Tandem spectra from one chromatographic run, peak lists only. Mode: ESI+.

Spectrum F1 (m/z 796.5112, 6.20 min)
796.5116; 100
794.4780; 2
793.9813; 3
793.5669; 2
793.4776; 5
792.5585; 2
595.3301; 3
228.2044; 2
227.2018; 3

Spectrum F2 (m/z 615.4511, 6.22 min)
615.4507; 13
598.4252; 4
597.4200; 15
228.2045; 16
227.2011; 100
133.0860; 5
89.0593; 5

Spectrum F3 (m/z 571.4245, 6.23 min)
571.4239; 14
554.3967; 6
553.3952; 23
228.2048; 15
227.2009; 100
133.0860; 4
89.0596; 4

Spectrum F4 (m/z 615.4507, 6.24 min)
615.4507; 15
598.4259; 4
597.4216; 13
228.2042; 16
227.2009; 100
133.0860; 5
89.0594; 5

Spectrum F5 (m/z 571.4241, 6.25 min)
571.4248; 10
554.4002; 5
553.3952; 17
228.2048; 15
227.2009; 100
133.0854; 5

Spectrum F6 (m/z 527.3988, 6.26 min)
527.3991; 5
510.3737; 4
509.3695; 15
228.2049; 16
227.2010; 100

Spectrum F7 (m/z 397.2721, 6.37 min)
397.2738; 100
395.6514; 4
395.2281; 3
391.2163; 4
391.1091; 4
379.3092; 10
377.3701; 4
372.1747; 3
355.1940; 3
244.9226; 4
238.9341; 7
165.0889; 4
135.1135; 4
133.0873; 4

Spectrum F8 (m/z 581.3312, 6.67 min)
581.3349; 100
579.3544; 26
554.3693; 5
522.3190; 8
521.3021; 33
519.3437; 5
462.2878; 6
461.2890; 22
459.3077; 9
436.2201; 5
401.2573; 13
377.2985; 5
376.3120; 5
343.1288; 5
339.2818; 7
286.2055; 6
265.0784; 6
259.2448; 11
247.7977; 7
242.2879; 5
228.2017; 12
227.2008; 26
219.1266; 5
200.1046; 5
177.1197; 6
151.0729; 4
146.0969; 4
123.1148; 8

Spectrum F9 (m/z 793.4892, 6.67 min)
793.4981; 100
791.5869; 7
791.4677; 7
791.4158; 8
791.0343; 11
790.5375; 7
790.1197; 13
790.0536; 10
789.5457; 9
747.4869; 19
638.3336; 7
572.3220; 7
531.0136; 7
386.2803; 11
378.2648; 7
369.2839; 14
332.1741; 8
291.2365; 11
261.1937; 8
259.0987; 7
255.2052; 8
247.2072; 12
240.1914; 7
229.1635; 6
156.0936; 6
153.1374; 8
134.0837; 7
88.0484; 6

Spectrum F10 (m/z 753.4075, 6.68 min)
753.4110; 100
751.4957; 21
751.4164; 36
750.4772; 32
750.1165; 10
749.4687; 53
694.3838; 17
693.3760; 48
692.3988; 7
689.3866; 8
686.3948; 10
633.3528; 11
631.3680; 9
573.3447; 20
549.3408; 9
515.3946; 8
513.3260; 9
513.2776; 10
453.2942; 13
325.2956; 9
312.2771; 8
304.1907; 8
273.0123; 8
199.1310; 8
191.1114; 8
149.1003; 9
136.1183; 8
102.0683; 7

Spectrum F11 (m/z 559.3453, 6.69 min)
559.3453; 100
557.3730; 8
556.9672; 3
556.3803; 6
556.3527; 4
539.2852; 3
515.3006; 4
499.9210; 4
475.3451; 4
440.3141; 5
439.3000; 6
377.3053; 6
371.1099; 3
317.2839; 4
308.7378; 4
300.7918; 3
283.2596; 3
280.1794; 3
259.2442; 7
257.2267; 4
255.2278; 5
235.1274; 3
191.1000; 3
177.1087; 4
124.0814; 4
95.0894; 3
89.0580; 6
86.0964; 4

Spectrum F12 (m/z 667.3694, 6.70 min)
667.3688; 100
665.3920; 39
663.4311; 4
627.3977; 8
608.3525; 5
607.3442; 24
605.3870; 10
605.3589; 7
547.3193; 11
545.3779; 5
537.3108; 5
487.3101; 7
477.3061; 6
427.2648; 6
417.2363; 4
407.1979; 4
326.2839; 7
325.2689; 7
307.2664; 5
213.0681; 4
201.1700; 6
201.1441; 4
189.1649; 5
155.0956; 6
135.1130; 4
124.0549; 7
89.0587; 4
89.0470; 5

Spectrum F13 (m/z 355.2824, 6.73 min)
355.2826; 100
353.2833; 7
339.2591; 7
332.2784; 6
331.3016; 16
322.1210; 8
314.2936; 6
295.2805; 7
281.2447; 8
246.0581; 6
218.8743; 6
204.8889; 5
177.1697; 7
169.1978; 6
135.1218; 6
131.0892; 7
130.0714; 6
118.0753; 5
116.9500; 7
101.0325; 8
99.0625; 8
95.0898; 6
75.0259; 7

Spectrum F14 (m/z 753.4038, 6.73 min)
753.4026; 100
751.5118; 22
751.4268; 17
750.5185; 6
750.4143; 9
749.8020; 5
694.3922; 10
693.3793; 21
691.4519; 5
691.3981; 6
677.6063; 5
670.8829; 6
634.3748; 5
633.3658; 13
631.4039; 5
571.3515; 10
513.3152; 7
511.3354; 8
453.3230; 7
273.2004; 5
243.1207; 7
227.2016; 9
197.1308; 5
157.1211; 8
135.0206; 5
125.1337; 5
117.0919; 10
86.1060; 6

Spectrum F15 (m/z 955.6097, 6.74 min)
955.6184; 100
953.5037; 5
952.6910; 6
952.6227; 5
951.6630; 8
951.5784; 5
835.4519; 8
793.6634; 4
773.4566; 5
743.3973; 4
693.0352; 6
655.3829; 8
599.3118; 4
591.9655; 4
485.3030; 4
480.3125; 4
479.2987; 4
453.3210; 5
311.1185; 7
255.2343; 34
248.1680; 5
246.9353; 5
170.0903; 7
135.0849; 6
133.0867; 10
131.0889; 7
107.0871; 5
89.0584; 6

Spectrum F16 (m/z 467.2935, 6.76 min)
467.2933; 100
465.3476; 4
448.4996; 3
386.9263; 4
377.2229; 5
347.2200; 2
309.1509; 3
291.1755; 2
257.2446; 2
256.2340; 6
255.2332; 57
228.2052; 2
227.1990; 24
219.1232; 3
213.0534; 3
211.2006; 3
205.1106; 3
195.1221; 3
188.0988; 5
178.9673; 2
155.0972; 3
146.0824; 3
133.0838; 6
111.1219; 8
85.0303; 4

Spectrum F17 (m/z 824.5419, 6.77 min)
824.5439; 100
822.5887; 2
822.4597; 1
821.6033; 2
820.5904; 4
763.4253; 1
595.3344; 3
256.2399; 4
255.2326; 2

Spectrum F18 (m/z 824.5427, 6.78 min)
824.5436; 100
820.5753; 2
596.3340; 2
595.3303; 3
256.2361; 3
255.2344; 4

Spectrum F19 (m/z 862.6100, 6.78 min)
862.6037; 47
256.2371; 16
255.2320; 100
133.0868; 17
89.0599; 4

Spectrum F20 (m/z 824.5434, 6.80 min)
824.5441; 100
821.5807; 1
821.5190; 1
820.5974; 2
595.3345; 3
257.2417; 2
256.2351; 4
255.2340; 3
133.0865; 2

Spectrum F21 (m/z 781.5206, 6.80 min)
781.5225; 12
779.5128; 100

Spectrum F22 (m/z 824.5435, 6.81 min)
824.5425; 100
822.6774; 1
821.5972; 2
820.5867; 3
597.3250; 1
595.3256; 3
255.2290; 3
80.9964; 1

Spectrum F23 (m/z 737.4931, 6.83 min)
737.4933; 10
735.4872; 100

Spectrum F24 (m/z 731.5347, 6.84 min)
731.5355; 15
713.5006; 5
256.2354; 15
255.2324; 100
133.0860; 6
89.0601; 4

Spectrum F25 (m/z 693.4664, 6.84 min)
693.4685; 10
691.4600; 100

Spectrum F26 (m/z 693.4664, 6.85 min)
693.4682; 10
691.4601; 100

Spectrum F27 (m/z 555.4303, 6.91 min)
555.4292; 6
538.4025; 5
537.3990; 14
256.2355; 20
255.2326; 100

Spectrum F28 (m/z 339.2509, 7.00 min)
339.2502; 100
313.8831; 6
277.1361; 7
268.2994; 12
199.0085; 5
185.9990; 9
161.1305; 8
158.0024; 7
123.1192; 7
86.0983; 11

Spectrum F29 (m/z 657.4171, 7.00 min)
657.4230; 100
655.0476; 5
654.4446; 6
654.3727; 7
642.8705; 5
549.3438; 9
519.2670; 10
503.2863; 8
501.3702; 5
459.2345; 6
450.2932; 7
445.2366; 5
403.1949; 8
395.3645; 5
369.2222; 5
348.1734; 5
291.2447; 5
247.8813; 5
236.1555; 5
230.2082; 5
227.1931; 6
221.1815; 5
215.1219; 7
199.1296; 17
187.0882; 6
170.1265; 5
159.1114; 5
99.0819; 5

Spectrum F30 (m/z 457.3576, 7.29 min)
457.3519; 100
440.0805; 3
395.2681; 6
307.2385; 5
233.1502; 3
205.1198; 3
175.1379; 4
147.1133; 5
81.0666; 5
81.0314; 5

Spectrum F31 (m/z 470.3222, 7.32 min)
468.3730; 9
468.1081; 18
467.5423; 7
467.5056; 7
467.3751; 7
464.7343; 8
455.3118; 7
402.7145; 8
347.2178; 11
339.2868; 7
315.2844; 10
289.1662; 15
286.2646; 10
284.2679; 25
283.2647; 100
283.2301; 8
259.9121; 10
245.1555; 14
240.1521; 7
239.2384; 15
233.2340; 11
166.9464; 11
164.9651; 12
134.0901; 7
117.0925; 17
89.0594; 22

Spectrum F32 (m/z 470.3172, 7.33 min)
470.3209; 55
468.5493; 25
467.5577; 30
345.9805; 14
329.2221; 21
285.2801; 24
283.2637; 100
283.1772; 20
267.1481; 16
260.1976; 21
254.1467; 21
239.2506; 21
232.1318; 24
226.0741; 21
215.1628; 26
210.1241; 27
206.2034; 20
190.8943; 21
123.1087; 28
95.0843; 20

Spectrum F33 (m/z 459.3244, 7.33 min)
457.3497; 20
414.3849; 5
412.8083; 5
297.0822; 5
284.2717; 5
283.2641; 100
283.2142; 5
277.2493; 5
277.2158; 4
239.2406; 7
231.1446; 6
185.0902; 9
177.1126; 12
133.0876; 32
127.1499; 5
127.1158; 7
91.0580; 7
89.0575; 11
85.1039; 9
80.9481; 6
80.0554; 6

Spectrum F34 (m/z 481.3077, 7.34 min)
481.3094; 100
479.3062; 3
479.2455; 2
470.3230; 3
284.2654; 6
283.2642; 42
269.2862; 3
240.2339; 2
221.1496; 2
210.1131; 2
177.1095; 7
133.0854; 5
133.0175; 2
131.0681; 4
111.1181; 3
95.0869; 3
89.0577; 3
85.0976; 2

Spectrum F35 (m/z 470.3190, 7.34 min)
470.3191; 18
468.4189; 8
467.5298; 7
450.8212; 7
449.3667; 9
421.2395; 8
395.2437; 8
392.3509; 7
370.0629; 12
351.2130; 7
331.1580; 7
285.2722; 7
284.2639; 10
283.2645; 100
277.2364; 8
276.8433; 10
239.2388; 8
210.1136; 9
189.1655; 12
187.0425; 6
177.1042; 7
133.0847; 8
131.1635; 9
121.1010; 9
97.0951; 8

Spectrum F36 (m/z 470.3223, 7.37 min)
470.3191; 35
468.4573; 23
467.5587; 37
467.3037; 32
427.6924; 23
421.9726; 23
400.7072; 26
388.0923; 35
292.1913; 22
283.2668; 100
237.2290; 27
221.2254; 23
156.0747; 26
113.1304; 28
95.0835; 29
90.0552; 29
89.0569; 34

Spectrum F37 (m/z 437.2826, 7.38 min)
437.2816; 82
435.3166; 16
422.3503; 9
409.1471; 8
399.1744; 10
381.1524; 6
377.2629; 14
376.9305; 6
367.7877; 7
321.2664; 11
305.1546; 10
283.2626; 36
267.1733; 6
236.2548; 7
202.1671; 7
177.1176; 4
176.0938; 8
175.1028; 9
173.1920; 10
149.0246; 6
133.0840; 5
98.9843; 100
97.1057; 9
89.0594; 19

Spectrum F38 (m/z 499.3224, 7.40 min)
499.3281; 100
496.8062; 5
479.3908; 3
457.3435; 4
387.2352; 3
339.2946; 3
321.2932; 4
306.2218; 3
297.1970; 3
283.2576; 3
274.1641; 3
263.2400; 3
261.2577; 2
213.0006; 4
195.1191; 3
189.1622; 3
168.1125; 6
146.0851; 4
137.1288; 5
133.0836; 4
83.0844; 4

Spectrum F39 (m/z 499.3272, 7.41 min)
499.3248; 100
497.3474; 16
497.3076; 5
497.2533; 4
497.1770; 6
480.2592; 5
475.4011; 4
465.3654; 6
457.3419; 9
438.6740; 6
432.7606; 4
399.2427; 8
358.1456; 4
321.2036; 8
261.2621; 4
255.1580; 9
251.1275; 6
179.1782; 5
179.0704; 4
175.1315; 5
154.1195; 5
152.1521; 4
141.1624; 5
117.0908; 5
105.0447; 9
104.0468; 9
87.0451; 9
80.0521; 11

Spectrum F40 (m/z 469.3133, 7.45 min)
469.3151; 100
467.5338; 17
467.4951; 6
467.3659; 5
467.3072; 5
466.5245; 21
408.3335; 6
362.7448; 5
351.2185; 5
327.1656; 6
309.2542; 5
271.2706; 4
248.2422; 5
219.9842; 5
155.0088; 5
139.1505; 6
133.0880; 7
123.1177; 7
105.0281; 9
95.0851; 5

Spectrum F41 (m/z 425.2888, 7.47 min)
425.2908; 100
423.3510; 7
423.1678; 4
385.2565; 3
384.7307; 2
380.2963; 3
356.4073; 5
324.3171; 6
191.1068; 3
117.0823; 4

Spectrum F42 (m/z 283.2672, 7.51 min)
265.2535; 100
261.1537; 42
260.9044; 51
259.8951; 42
242.2912; 82
242.2460; 45
231.8962; 47
189.8776; 35
139.1505; 42
131.0712; 33
129.1236; 38
126.1369; 38
115.0788; 45
95.0804; 49

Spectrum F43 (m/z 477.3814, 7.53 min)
468.7235; 6
423.2183; 6
363.2879; 5
303.8315; 5
285.2622; 7
285.0470; 5
284.2663; 37
283.7355; 5
283.2630; 100
267.1707; 6
251.0415; 6
185.0993; 6
177.1135; 11
131.0355; 6
116.9931; 5
100.1184; 11
98.9864; 19
95.0857; 9
89.0609; 6

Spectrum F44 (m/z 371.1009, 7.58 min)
371.0993; 25
369.3640; 5
357.0661; 16
356.0683; 37
355.0720; 100
304.0161; 7
300.0646; 8
299.0661; 29
286.0099; 32
285.0081; 81
283.0350; 24
281.0548; 16
280.9691; 7
275.2910; 6
271.9776; 6
270.9747; 5
268.9779; 37
267.9995; 6
266.9977; 34
265.0240; 14
250.9664; 16
250.1961; 6
240.9494; 6
231.2092; 5
167.0599; 10
151.0477; 10
92.0639; 6
91.0574; 14

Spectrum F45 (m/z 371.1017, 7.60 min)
371.1020; 23
369.3518; 7
357.0704; 5
356.0704; 50
355.0698; 100
303.0196; 14
301.0637; 4
300.0584; 7
299.0624; 17
287.0062; 4
286.0105; 9
285.0097; 69
283.0399; 7
281.0508; 15
278.9697; 6
269.9835; 4
268.9855; 18
268.0044; 5
266.9997; 15
251.7835; 5
232.9724; 4
167.0555; 8
91.0580; 9

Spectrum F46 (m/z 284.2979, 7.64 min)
284.2945; 100
259.8915; 8
182.1056; 5
126.0986; 7

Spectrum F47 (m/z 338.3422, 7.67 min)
338.3447; 100
336.2368; 5
322.3199; 17
303.3129; 9
298.2517; 7
297.3148; 6
240.2291; 6
222.9352; 6
221.1036; 7
219.2074; 8
197.1601; 6
191.1843; 9
156.2018; 9
156.1355; 7
153.1308; 7
142.1210; 8
124.1166; 7
123.1221; 8
111.1178; 11
109.0976; 14
97.1006; 16
95.0911; 12
85.0996; 5
83.0870; 6

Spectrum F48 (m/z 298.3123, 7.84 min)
283.2873; 13
257.2473; 10
256.2643; 100
232.8708; 12
209.0956; 11
189.0980; 10
183.1749; 6
117.0898; 11
98.0947; 9
85.1046; 14

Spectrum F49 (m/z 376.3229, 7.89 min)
376.3228; 100
355.7819; 11
346.1191; 10
339.2679; 12
291.0172; 8
228.2060; 5
191.1759; 7

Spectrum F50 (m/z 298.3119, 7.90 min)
298.3128; 100
258.2722; 3
257.2690; 27
256.2627; 55
239.2408; 3
238.2615; 3
220.9963; 3
182.0925; 3
130.1287; 3
110.1047; 2

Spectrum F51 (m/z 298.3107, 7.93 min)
298.3146; 100
296.2974; 3
280.1802; 3
270.8980; 2
258.2726; 2
257.2643; 4
256.2607; 17
255.2897; 3
228.2360; 3
216.8200; 4
210.8951; 5
149.1325; 2
137.1349; 3
107.9817; 2
87.0426; 3

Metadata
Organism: Homo sapiens
Acquired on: maXis impact HD
Study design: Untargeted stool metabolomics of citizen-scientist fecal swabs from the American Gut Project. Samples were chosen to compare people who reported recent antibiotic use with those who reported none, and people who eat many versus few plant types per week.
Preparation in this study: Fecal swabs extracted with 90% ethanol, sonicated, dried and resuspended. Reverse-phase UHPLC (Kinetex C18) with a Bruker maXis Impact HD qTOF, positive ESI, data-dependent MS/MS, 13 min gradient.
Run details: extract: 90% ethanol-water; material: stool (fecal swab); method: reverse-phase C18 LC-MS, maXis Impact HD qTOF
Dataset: American Gut Phase 1 - Metabolomics
Tags: human, stool, fecal, metabolome
